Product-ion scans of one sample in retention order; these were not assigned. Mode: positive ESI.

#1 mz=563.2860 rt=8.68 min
mz  Int.
89.0585  79.2
105.0691  93.1
117.0810  65.3
177.1135  58.4
279.1035  52.8
321.8220  79.2
323.1727  72.2
363.2144  100.0
407.7641  83.4
448.1769  81.9
519.3179  68.1
540.1578  63.9
546.2494  54.2
546.3620  55.6

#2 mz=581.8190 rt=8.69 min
mz  Int.
89.0604  13.7
105.0698  100.0
106.0760  8.6
133.0865  17.1
144.0772  19.9
166.0888  18.1
177.1101  9.8
204.1057  17.7
225.1216  6.8
226.1188  26.6
248.1324  24.2
269.1501  7.0
270.1433  10.9
278.1469  7.2

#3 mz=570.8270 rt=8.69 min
mz  Int.
89.0585  10.3
89.0650  12.3
105.0704  100.0
106.0790  17.5
121.0665  14.3
131.0766  8.5
133.0819  11.4
133.0901  37.5
175.1051  9.0
177.1106  8.8
225.1307  8.7
269.1553  21.8
343.1239  13.1
459.0503  10.7

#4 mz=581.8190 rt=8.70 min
mz  Int.
89.0596  12.1
105.0700  100.0
133.0860  23.2
144.0754  23.8
166.0905  24.6
188.1046  13.7
204.1057  17.0
225.1272  16.2
226.1181  26.8
248.1330  34.3
256.1376  12.6
270.1456  12.6
278.1519  11.5
581.8104  22.0

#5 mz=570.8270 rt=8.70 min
mz  Int.
89.0583  25.2
89.0642  19.6
89.0703  10.7
105.0698  100.0
121.0639  16.4
124.0773  16.1
131.0712  13.4
133.0874  91.2
146.1010  18.0
155.0990  24.3
177.1116  23.3
225.1249  9.8
269.1546  32.5
358.3658  9.1

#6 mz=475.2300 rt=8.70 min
mz  Int.
105.0674  100.0
122.0703  32.0
245.0365  43.0
249.1360  30.5
293.1689  40.6
353.0858  68.8
354.0959  34.4
378.0811  87.5
393.1136  60.2
394.1122  56.3
394.1259  54.9
401.1385  35.2
429.2898  34.4
439.0452  57.8

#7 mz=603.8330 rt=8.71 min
mz  Int.
89.0589  22.7
105.0698  100.0
121.0637  12.9
133.0855  32.7
144.0759  30.9
166.0889  21.4
177.1117  14.6
188.1012  14.6
204.1069  36.1
225.1282  32.5
226.1180  34.2
248.1292  30.9
256.1381  13.2
278.1507  11.7

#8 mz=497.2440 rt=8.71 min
mz  Int.
133.0868  95.9
288.0706  100.0

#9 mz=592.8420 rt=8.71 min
mz  Int.
87.0421  14.7
89.0630  38.7
102.0686  32.6
105.0695  85.1
105.0774  20.1
124.0797  35.0
130.0793  14.5
131.0721  31.8
133.0858  100.0
159.0959  14.9
177.1131  27.7
199.1241  19.2
269.1495  27.5
424.1617  12.8

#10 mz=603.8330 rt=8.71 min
mz  Int.
89.0593  18.9
105.0702  100.0
131.0889  11.0
133.0847  18.9
144.0755  41.5
166.0892  23.5
177.1142  16.5
188.1024  17.4
204.1035  23.6
226.1187  47.7
248.1305  28.3
248.1397  13.7
270.1447  17.1
278.1485  11.7

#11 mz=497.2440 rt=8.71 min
mz  Int.
105.0732  96.8
420.9892  61.9
444.2316  60.8
444.7290  100.0
479.2662  61.9

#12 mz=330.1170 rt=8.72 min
mz  Int.
131.0860  17.6
133.0986  27.7
142.0682  22.9
143.0885  26.4
189.0867  18.1
197.1439  15.9
213.1177  22.0
215.0696  21.6
218.1948  16.7
230.1648  23.8
245.0440  20.7
258.2984  25.1
261.0775  100.0
289.2384  29.5

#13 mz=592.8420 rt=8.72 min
mz  Int.
80.0588  18.6
89.0574  31.9
105.0720  100.0
105.0785  21.5
131.0694  10.7
133.0856  69.2
177.1108  21.8
177.1187  17.7
225.1241  12.6
225.1333  11.0
269.1519  28.2
313.1809  15.3
337.1807  11.7
574.4135  10.8

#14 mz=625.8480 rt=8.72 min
mz  Int.
105.0700  100.0
133.0857  52.1
144.0774  42.5
166.0893  64.1
188.1042  32.9
204.1025  28.3
204.1136  17.9
210.1130  18.2
225.1282  17.1
226.1210  47.6
248.1295  23.5
248.1415  20.9
256.1419  21.9
278.1506  27.9

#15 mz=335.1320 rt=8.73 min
mz  Int.
133.0565  25.0
187.1485  29.2
207.0626  55.4
233.1043  25.0
235.0737  24.4
236.0805  100.0
249.0926  24.4
250.0802  30.4
279.0973  33.9
291.1872  26.8
295.1926  29.8
295.2306  43.5
317.1309  36.3
335.1272  26.8

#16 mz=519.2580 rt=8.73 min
mz  Int.
518.2719  5.1
518.7782  100.0
519.2797  76.7

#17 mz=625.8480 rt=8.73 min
mz  Int.
89.0609  40.1
105.0700  100.0
133.0859  49.0
144.0778  41.6
166.0908  40.6
188.1042  27.6
204.1080  22.5
210.1138  16.3
225.1270  20.3
226.1193  59.0
248.1340  31.7
269.1553  19.3
270.1495  13.9
278.1500  18.2

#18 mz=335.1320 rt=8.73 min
mz  Int.
129.0741  82.4
189.1335  38.0
209.0675  34.3
223.1460  36.1
236.0860  48.2
237.0785  36.1
237.0950  39.8
250.0963  100.0
261.0625  39.8
264.0990  35.2
276.0943  45.4
279.0946  50.9
294.2004  29.6
317.2051  48.2

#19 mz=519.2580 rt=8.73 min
mz  Int.
518.2771  4.8
518.7777  100.0
519.2789  82.0
519.3326  1.4
519.3679  1.1

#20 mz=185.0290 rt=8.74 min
mz  Int.
127.0544  23.9
127.0646  6.0
128.0622  100.0
129.0690  29.2
131.0500  7.4
142.0779  6.6
157.0644  14.0
157.0733  4.2

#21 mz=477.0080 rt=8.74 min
mz  Int.
121.0688  8.2
149.0344  8.0
240.0703  6.5
254.9802  6.0
265.0628  18.9
266.0647  6.4
282.1204  9.5
330.6517  9.1
331.1416  5.5
350.1306  100.0
351.1336  11.7
396.1036  5.6
437.1558  12.4
458.7390  7.4

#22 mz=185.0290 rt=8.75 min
mz  Int.
127.0520  23.0
127.0585  19.7
128.0616  100.0
128.0688  38.8
129.0677  52.3
129.0754  17.1
131.0521  10.1
141.0715  8.0
142.0770  11.4
155.0831  4.6
157.0638  20.3
158.0704  5.9

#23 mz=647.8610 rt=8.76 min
mz  Int.
89.0632  47.9
105.0721  100.0
133.0859  40.2
144.0772  56.6
166.0873  37.2
166.0970  25.8
188.1015  31.3
204.1045  42.3
210.1171  36.1
225.1271  34.8
226.1180  48.6
248.1315  45.2
256.1365  23.4
300.1585  25.6

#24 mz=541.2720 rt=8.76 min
mz  Int.
133.0866  100.0
459.2307  67.5

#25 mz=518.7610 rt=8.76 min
mz  Int.
79.0624  13.4
105.0649  22.5
105.0723  100.0
121.0631  39.1
133.0857  27.6
147.0772  15.8
209.0680  21.3
277.1902  39.0
291.0957  13.4
318.2533  14.5
438.1193  16.4
479.1323  15.8
479.2753  13.2
479.2927  17.1

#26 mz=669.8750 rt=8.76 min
mz  Int.
105.0708  100.0
133.0870  55.8
144.0743  20.9
144.0815  20.9
166.0872  19.9
188.1024  34.5
204.1053  31.5
210.1140  35.4
226.1187  72.3
232.1283  16.5
248.1273  31.8
256.1371  62.4
278.1453  24.8
300.1619  17.3

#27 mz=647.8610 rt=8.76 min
mz  Int.
89.0617  43.6
105.0710  100.0
133.0842  24.9
144.0768  53.6
165.0974  24.8
166.0885  40.6
166.0975  31.0
188.1018  21.8
210.1133  24.6
226.1216  65.7
234.1210  21.6
248.1300  48.5
269.1577  36.1
270.1509  17.0

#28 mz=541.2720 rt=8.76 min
mz  Int.
89.0625  42.5
105.0682  70.1
124.0798  46.5
133.0830  100.0
177.1108  51.7

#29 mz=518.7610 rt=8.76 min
mz  Int.
89.0571  12.7
89.0663  9.9
93.0751  8.6
102.0663  11.4
105.0688  31.9
121.0648  27.9
124.0755  8.7
124.0909  9.3
331.1426  10.6
359.1932  10.3
437.0952  9.9
479.2477  11.4
479.2759  100.0
479.2974  16.0

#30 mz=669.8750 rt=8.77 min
mz  Int.
89.0590  47.3
105.0702  100.0
133.0838  24.9
144.0776  63.9
166.0902  49.4
177.1149  30.9
188.1007  61.6
204.1042  33.9
210.1204  36.6
226.1213  82.0
248.1299  53.2
270.1442  20.3
278.1449  22.7
300.1588  28.3

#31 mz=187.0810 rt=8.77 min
mz  Int.
91.0501  27.5
91.0571  22.9
115.0537  94.0
115.0627  20.2
117.0683  100.0
118.0730  24.8
127.0519  17.4
128.0601  34.3
128.0678  20.0
129.0703  78.7
129.0782  19.4
131.0902  24.6
144.0944  31.2
145.1028  29.3

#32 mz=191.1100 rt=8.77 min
mz  Int.
68.9790  6.5
105.0720  9.8
107.0874  7.9
110.0103  8.6
135.0763  6.1
135.0835  14.9
145.1012  7.1
149.0975  11.2
149.1054  11.7
151.0520  47.5
151.0581  100.0
163.0577  6.5
164.0669  5.4
189.0745  25.5

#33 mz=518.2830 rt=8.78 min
mz  Int.
105.0755  15.4
121.0637  25.6
124.0830  21.6
149.0236  14.6
319.1376  14.8
436.1811  16.9
475.3282  13.5
475.4887  16.6
477.0564  12.9
479.1780  13.2
479.2782  14.2
487.3658  14.8
496.2946  12.0
518.2815  100.0

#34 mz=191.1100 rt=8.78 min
mz  Int.
79.0608  7.3
91.0573  7.5
105.0719  6.9
121.0634  7.3
136.0955  5.9
143.0859  8.0
149.1027  7.1
150.0463  15.4
151.0545  100.0
163.0617  7.6
164.0581  6.8
165.0709  8.3
182.1524  6.1
189.0741  8.5

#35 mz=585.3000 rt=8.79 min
mz  Int.
436.2614  100.0

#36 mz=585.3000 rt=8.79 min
mz  Int.
105.0731  86.9
337.1767  100.0

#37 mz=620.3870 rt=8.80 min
mz  Int.
149.0236  17.6
213.0885  20.1
223.0652  20.5
270.1326  23.1
279.1822  19.4
294.2117  19.0
316.2036  19.4
324.2440  27.1
325.1298  16.5
480.6899  23.8
531.1581  16.5
532.3660  19.0
581.3032  100.0
581.8153  71.4

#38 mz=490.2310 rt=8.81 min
mz  Int.
269.1920  47.3
297.1867  100.0
298.1879  9.0
302.1557  12.9
302.6689  8.5
309.1487  5.7
309.1623  12.8
316.1616  20.9
325.1603  18.0
325.6638  6.3
325.6770  5.4
334.1628  7.7
353.1459  32.2
354.1465  14.9

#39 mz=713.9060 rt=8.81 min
mz  Int.
105.0700  15.7
105.0753  8.6
166.0909  15.0
177.1222  8.0
188.1069  13.3
256.1393  8.5
269.1656  10.1
650.3297  10.6
665.3575  10.2
667.3377  46.4
668.3364  100.0
673.2863  11.7
673.3348  25.2
673.3537  9.1

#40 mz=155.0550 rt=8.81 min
mz  Int.
77.0391  5.7
115.0545  95.7
116.0591  5.2
126.0464  13.7
127.0543  100.0
128.0560  27.4
128.0646  44.4
129.0716  33.5
129.0808  5.8
141.0635  8.0
141.0700  16.8
152.0645  21.2
153.0696  45.3
155.0588  5.1

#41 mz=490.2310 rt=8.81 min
mz  Int.
147.0817  8.7
269.1884  29.4
269.2011  6.9
270.1948  8.9
297.1856  100.0
298.1983  8.9
302.1606  7.1
309.1560  8.3
316.1584  26.8
325.1613  23.0
325.6606  13.2
334.1665  26.0
334.6754  9.0
353.1478  45.0

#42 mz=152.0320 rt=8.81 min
mz  Int.
102.0468  48.3
126.0409  61.8
126.0496  100.0
126.9673  28.6
127.0474  29.0
127.0520  49.5
127.0591  52.7
140.9096  19.8
150.0457  60.7

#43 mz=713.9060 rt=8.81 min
mz  Int.
133.0825  10.4
133.0912  10.7
144.0779  21.9
534.3706  11.0
570.3056  8.9
615.3748  26.2
667.3287  27.4
668.3347  100.0
669.3231  13.6
673.2879  31.4
673.3383  65.0
674.3406  18.5
678.3385  9.0
697.3466  9.0

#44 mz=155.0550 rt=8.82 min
mz  Int.
115.0560  100.0
116.0600  6.3
126.0463  16.8
127.0534  85.7
127.0627  42.3
128.0623  82.0
129.0703  16.3
139.0582  7.4
141.0711  16.7
152.0622  22.1
152.0675  14.4
153.0633  13.8
153.0710  64.2
153.0797  16.6

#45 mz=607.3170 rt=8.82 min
mz  Int.
124.0849  44.7
161.0639  43.9
212.1160  45.5
213.1101  49.1
278.1818  51.1
278.1956  100.0
295.1836  85.1
296.1987  87.7
413.1330  67.5
463.7637  68.4
590.3840  47.3

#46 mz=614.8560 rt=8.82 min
mz  Int.
87.0408  24.0
89.0552  41.4
89.0631  67.6
105.0695  100.0
121.0688  71.6
131.0697  25.3
133.0838  75.6
155.1023  44.0
173.1096  25.8
177.1177  43.9
301.0760  78.8
337.1758  42.1
492.1211  29.0
592.8085  49.8

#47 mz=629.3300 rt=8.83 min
mz  Int.
325.1555  100.0
612.3819  96.3

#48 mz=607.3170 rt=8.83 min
mz  Int.
102.0661  28.1
102.0718  28.1
133.0866  16.0
134.0938  21.7
177.1145  22.9
278.2003  40.6
295.1882  31.2
296.2069  100.0
297.1702  19.3
297.2126  17.2
327.1611  17.4
454.2852  19.7
566.2932  19.3
567.2870  26.2

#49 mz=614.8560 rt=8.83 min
mz  Int.
89.0589  24.6
102.0661  12.5
102.0751  15.2
105.0701  61.9
121.0649  50.9
121.0700  18.1
124.0880  21.0
133.0871  100.0
147.0806  13.7
165.0977  12.5
177.1114  43.5
199.1263  14.3
202.1360  14.5
301.0830  40.4

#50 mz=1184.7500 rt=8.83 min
mz  Int.
131.0882  32.9
586.0101  32.9
713.0699  34.2
715.2324  36.8
717.2345  61.8
900.2822  40.8
996.9043  52.6
1004.2746  34.2
1009.6579  35.5
1018.6184  51.3
1051.1761  53.9
1167.7238  81.5
1167.9141  35.5
1168.6963  100.0

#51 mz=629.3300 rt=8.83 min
mz  Int.
628.3436  6.3
628.8426  91.9
629.3441  100.0
629.4172  1.4
629.4352  0.5

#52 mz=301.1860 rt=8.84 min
mz  Int.
123.1133  25.0
123.1214  38.3
149.0969  9.2
157.1100  7.3
163.0770  100.0
164.0775  10.2
164.0872  7.3
175.0755  19.8
187.1140  6.6
191.1443  8.0
205.0882  11.2
260.1997  9.0
265.1045  6.4
265.1581  11.5

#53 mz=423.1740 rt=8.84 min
mz  Int.
109.1091  44.9
171.1194  31.5
181.0504  33.1
210.0875  100.0
225.1147  48.8
237.0955  31.5
251.1346  34.6
253.8528  35.4
269.1137  52.8
311.1479  37.0
316.1166  47.2
343.1357  55.1
363.1422  32.3
378.2624  36.2

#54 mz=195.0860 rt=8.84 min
mz  Int.
152.0699  4.0
155.0866  6.5
165.0712  100.0
166.0766  30.7
167.0873  5.2
179.0824  9.8
179.0906  15.6
180.0942  22.9
181.0917  4.3

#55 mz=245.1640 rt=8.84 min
mz  Int.
93.0676  7.1
97.0987  9.5
128.0619  23.0
128.0681  17.5
133.1059  11.8
139.0538  9.5
143.0880  100.0
144.0951  12.7
155.0932  17.2
157.1050  10.1
163.0560  13.3
185.1218  8.2
215.0891  9.5
231.0970  9.5

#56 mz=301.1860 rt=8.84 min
mz  Int.
121.1031  13.9
123.1184  67.0
124.1230  11.5
133.1028  19.2
163.0737  100.0
163.0816  64.2
164.0793  10.2
175.0729  16.4
189.0918  22.9
205.0885  8.9
223.1100  8.5
227.1080  18.1
265.1565  11.3
265.1696  7.6

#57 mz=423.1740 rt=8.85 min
mz  Int.
103.0859  85.1
110.0369  57.7
208.1381  42.1
210.0836  100.0
210.0926  90.0
240.2356  60.7
264.1212  50.9
293.1687  46.0
367.1394  46.7
383.1720  63.6
395.1928  45.0
395.3015  45.0
405.1894  44.0
409.1852  55.7

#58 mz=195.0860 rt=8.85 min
mz  Int.
91.0553  8.8
152.0610  14.0
153.0724  9.1
155.0876  7.1
165.0708  100.0
166.0759  21.4
167.0873  7.2
179.0799  9.3
179.0900  16.0
180.0858  15.3
180.0952  26.5
181.0943  5.9

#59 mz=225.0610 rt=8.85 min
mz  Int.
101.9510  43.4
141.0663  27.0
141.0742  32.1
153.0721  49.7
154.0783  98.6
165.0700  30.2
169.1010  35.9
179.0856  76.9
181.0643  41.0
182.0722  100.0
182.0815  50.8
183.0792  37.4
197.0922  51.8
197.1024  59.4

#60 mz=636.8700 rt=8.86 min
mz  Int.
79.0611  41.1
87.0456  17.9
89.0568  36.1
105.0696  58.1
121.0661  49.8
133.0864  100.0
177.1116  41.1
295.1682  22.5
309.1258  31.7
309.1373  58.6
332.2648  25.3
361.7169  26.6
445.0694  21.6
596.2617  17.9

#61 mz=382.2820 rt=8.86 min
mz  Int.
71.0871  15.4
89.0612  100.0
95.0902  20.3
109.1065  13.0
133.0862  33.9
135.1150  17.7
203.1399  13.4
203.1490  14.4
231.1292  31.9
231.1443  39.5
259.1291  15.7
291.1608  17.1
319.1575  22.9
341.2139  54.8

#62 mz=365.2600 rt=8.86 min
mz  Int.
85.0993  15.0
89.0625  36.4
133.0817  14.3
133.0921  11.8
155.0924  16.0
156.0004  17.5
177.1339  19.8
196.0995  11.8
283.1817  12.5
287.1687  16.3
324.1566  14.4
324.1719  50.0
324.2037  100.0
325.1871  18.5

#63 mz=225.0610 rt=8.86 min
mz  Int.
101.9512  36.5
141.0701  18.4
153.0697  37.5
154.0774  76.1
169.0992  19.2
169.1122  23.7
178.0743  36.7
178.0822  15.0
179.0858  60.2
181.0650  48.1
182.0700  61.3
182.0787  45.6
183.0806  18.5
197.0978  100.0

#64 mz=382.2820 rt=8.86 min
mz  Int.
89.0554  27.9
89.0614  36.7
129.0735  14.3
131.0897  13.1
133.0898  38.8
143.0902  11.5
157.0998  10.8
185.1404  26.5
203.1496  13.4
231.1377  100.0
263.1555  16.3
263.1700  28.2
291.1546  11.9
341.2128  34.8

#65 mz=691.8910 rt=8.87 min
mz  Int.
121.0649  34.5
133.0848  40.9
133.0923  50.6
144.0763  100.0
147.0800  42.2
166.0890  83.4
166.0960  29.8
188.1059  37.6
210.1125  29.7
210.1284  24.9
234.1261  55.0
254.1409  30.9
256.1371  28.5
278.1461  24.4

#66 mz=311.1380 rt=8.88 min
mz  Int.
131.0848  55.9
131.0905  23.5
141.0721  10.4
159.0831  91.9
196.1026  8.9
209.1216  10.3
211.1364  14.1
225.0900  100.0
226.0934  31.0
227.1053  12.3
239.1510  11.8
241.0848  12.4
265.1727  18.1
265.1884  12.6

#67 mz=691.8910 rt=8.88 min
mz  Int.
89.0576  37.0
105.0696  56.2
121.0645  84.3
121.0720  45.4
133.0867  86.7
144.0784  100.0
166.0865  98.0
188.1011  76.4
188.1072  35.3
210.1165  79.3
232.1504  43.5
256.1337  56.5
269.1551  39.6
691.8837  41.2

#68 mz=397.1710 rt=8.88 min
mz  Int.
77.0424  27.7
131.0943  43.3
152.1061  100.0
205.1651  34.7
223.0330  41.1
231.1304  32.7
231.1368  87.4
243.1410  46.8
295.0837  31.2
298.1783  38.3
357.1517  27.0
357.2334  31.7
380.2614  66.7
393.4814  34.1

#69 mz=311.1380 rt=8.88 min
mz  Int.
131.0832  41.3
131.0924  30.0
141.0710  14.6
159.0823  100.0
160.0830  11.5
199.1193  12.9
211.1370  16.4
213.0938  13.5
225.0893  39.0
225.1017  22.8
227.1067  13.4
241.0873  14.6
243.1191  17.9
265.1822  25.1

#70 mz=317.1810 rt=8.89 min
mz  Int.
121.1040  27.7
149.0966  85.3
149.1063  15.4
161.0985  21.0
175.1157  100.0
187.0802  14.6
189.0916  22.4
189.1296  21.5
191.1040  16.3
192.1457  11.4
201.1328  16.7
253.1991  13.6
271.2050  89.8
272.2133  15.9

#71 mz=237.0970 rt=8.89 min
mz  Int.
165.0724  7.0
166.0823  4.9
178.0809  4.6
179.0868  4.2
194.0715  11.6
194.1136  5.0
195.1186  4.5
204.0888  5.9
207.0820  100.0
208.0875  18.9
209.0978  6.9
221.0972  48.0
222.1045  49.0
223.1119  7.9

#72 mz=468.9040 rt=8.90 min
mz  Int.
100.1148  49.0
159.1218  46.0
236.1170  100.0
309.1740  59.0
312.8570  38.0
313.0122  59.0
345.1664  44.0
346.1587  73.0
347.1460  39.0
347.1662  53.0
387.1823  41.0
388.1773  40.0
451.3166  42.0
452.3343  54.0

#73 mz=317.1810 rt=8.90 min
mz  Int.
117.0710  26.4
145.1001  20.8
149.0982  96.6
150.0993  38.2
161.0984  20.5
173.0879  22.0
175.1109  43.3
189.1257  32.9
211.1231  27.3
271.2098  100.0
272.2094  24.4
272.2237  34.6
282.3168  40.0
299.2020  33.2

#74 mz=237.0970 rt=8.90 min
mz  Int.
93.0729  15.5
165.0743  16.2
194.1115  12.5
196.1006  15.5
207.0742  35.9
207.0821  100.0
207.0936  18.7
208.1204  10.1
209.1062  9.3
210.1267  9.8
221.0977  58.5
222.1021  95.4
222.1226  15.7
223.1096  24.5

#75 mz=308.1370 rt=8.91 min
mz  Int.
165.0919  20.3
250.1302  8.3
265.1532  5.6
275.1318  100.0
276.1326  13.1
290.1553  11.7
293.1425  98.7
294.1432  8.6
294.1574  4.3

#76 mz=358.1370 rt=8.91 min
mz  Int.
215.0726  7.4
230.0965  100.0
231.1021  12.5
297.1543  16.6

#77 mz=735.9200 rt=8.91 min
mz  Int.
89.0578  29.5
121.0654  36.7
133.0844  44.8
133.0922  29.4
144.0748  68.0
144.0860  57.9
188.1011  66.7
204.1064  36.1
210.1137  36.1
226.1290  30.0
313.1838  31.1
365.1855  32.9
375.1950  30.6
735.9147  100.0

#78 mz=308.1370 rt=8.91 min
mz  Int.
165.0906  10.6
250.1208  15.3
251.1272  5.0
275.1306  100.0
276.1288  5.9
276.1399  9.5
290.1534  9.1
293.1421  85.0
294.1397  5.0
294.1515  6.1

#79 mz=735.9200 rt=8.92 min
mz  Int.
89.0554  36.2
121.0654  63.8
133.0926  73.8
144.0810  64.3
166.0866  100.0
188.1020  47.3
210.1146  54.6
210.1303  51.5
232.1286  42.3
300.1607  43.0
357.1131  33.1
467.3421  42.3
546.1152  41.7
594.3132  34.4

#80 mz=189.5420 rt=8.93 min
mz  Int.
55.0585  16.0
89.0154  20.2
91.0579  24.8
115.0524  20.7
115.0633  24.8
128.0653  100.0
129.0648  23.3
129.0750  29.0
130.0742  17.6
133.0992  23.3
157.0995  21.7
163.0511  30.0
164.0596  23.3
172.0836  40.3

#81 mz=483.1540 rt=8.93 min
mz  Int.
189.0195  4.9
295.1691  100.0
296.1763  21.8
317.1464  8.7
317.1603  13.2
361.1360  29.4
361.1493  7.4

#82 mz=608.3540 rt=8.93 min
mz  Int.
211.1188  100.0
278.1905  54.7
280.1824  35.0
296.1541  29.4
304.1857  29.4
326.2007  26.2
380.0486  24.6
390.6948  65.2
392.7288  28.6
413.1939  24.6
563.3546  28.6
567.2698  72.8
578.2088  25.4
591.3082  31.8

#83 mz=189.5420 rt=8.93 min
mz  Int.
77.0404  6.3
115.0585  28.7
127.0552  10.0
128.0612  100.0
129.0615  10.8
129.0719  10.0
141.0705  8.4
143.0849  7.4
156.0652  25.0
163.0592  6.8
164.0596  11.6
171.0788  12.9
171.0857  21.6
172.0850  10.4

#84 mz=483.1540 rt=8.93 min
mz  Int.
295.1706  100.0
296.1767  14.4
317.1545  10.6
317.1721  7.0
361.1409  36.3
361.1585  8.1
441.2300  4.2

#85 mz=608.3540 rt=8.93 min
mz  Int.
211.1107  10.8
211.1237  10.8
259.1769  8.9
277.0900  8.4
278.1964  10.3
294.2382  9.2
295.1722  14.1
296.1928  15.7
298.1961  9.5
301.2193  8.4
351.1851  13.3
538.1425  8.4
551.1743  11.6
608.3553  100.0

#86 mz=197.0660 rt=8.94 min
mz  Int.
115.0553  4.8
141.0710  7.4
152.0647  6.9
153.0724  30.6
154.0769  23.2
155.0780  7.7
167.0854  15.6
167.0941  4.8
169.1022  12.4
178.0772  6.8
179.0877  12.5
181.0689  12.2
182.0726  100.0
183.0782  11.0

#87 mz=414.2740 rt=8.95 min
mz  Int.
83.0859  11.5
100.1120  100.0
285.1820  5.9

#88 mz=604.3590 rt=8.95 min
mz  Int.
166.0869  39.5
177.1137  40.7
207.0689  69.1
265.0978  40.7
281.1497  63.0
306.2123  61.7
320.1779  43.9
337.1769  100.0
338.1794  49.4
436.9382  95.1
543.2146  50.6
588.3285  40.7
588.7366  53.1
593.0845  43.2

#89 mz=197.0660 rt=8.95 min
mz  Int.
141.0689  6.6
153.0711  26.5
154.0789  18.4
167.0895  4.8
179.0853  5.5
180.0918  4.2
181.0678  20.0
182.0724  100.0
182.1121  4.6
183.0775  21.9

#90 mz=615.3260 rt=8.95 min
mz  Int.
319.1668  100.0
320.1723  22.8
337.1791  16.0
338.1894  5.1

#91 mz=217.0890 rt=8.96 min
mz  Int.
91.0559  27.3
116.0631  25.9
119.0837  9.4
129.0701  29.8
131.0859  30.5
133.0666  14.1
143.0860  16.5
156.0951  11.7
173.0639  14.5
175.0765  100.0
176.0885  11.4
184.0944  10.7
199.1073  12.8
199.1177  15.4

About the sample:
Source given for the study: cover crops
Study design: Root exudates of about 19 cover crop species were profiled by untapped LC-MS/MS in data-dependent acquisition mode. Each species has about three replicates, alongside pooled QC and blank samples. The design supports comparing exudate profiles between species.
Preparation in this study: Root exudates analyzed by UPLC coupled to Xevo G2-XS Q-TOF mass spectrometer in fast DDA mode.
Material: root exudate
Title: CoverCrop RootExudates LCMS/MS DDA
Accession: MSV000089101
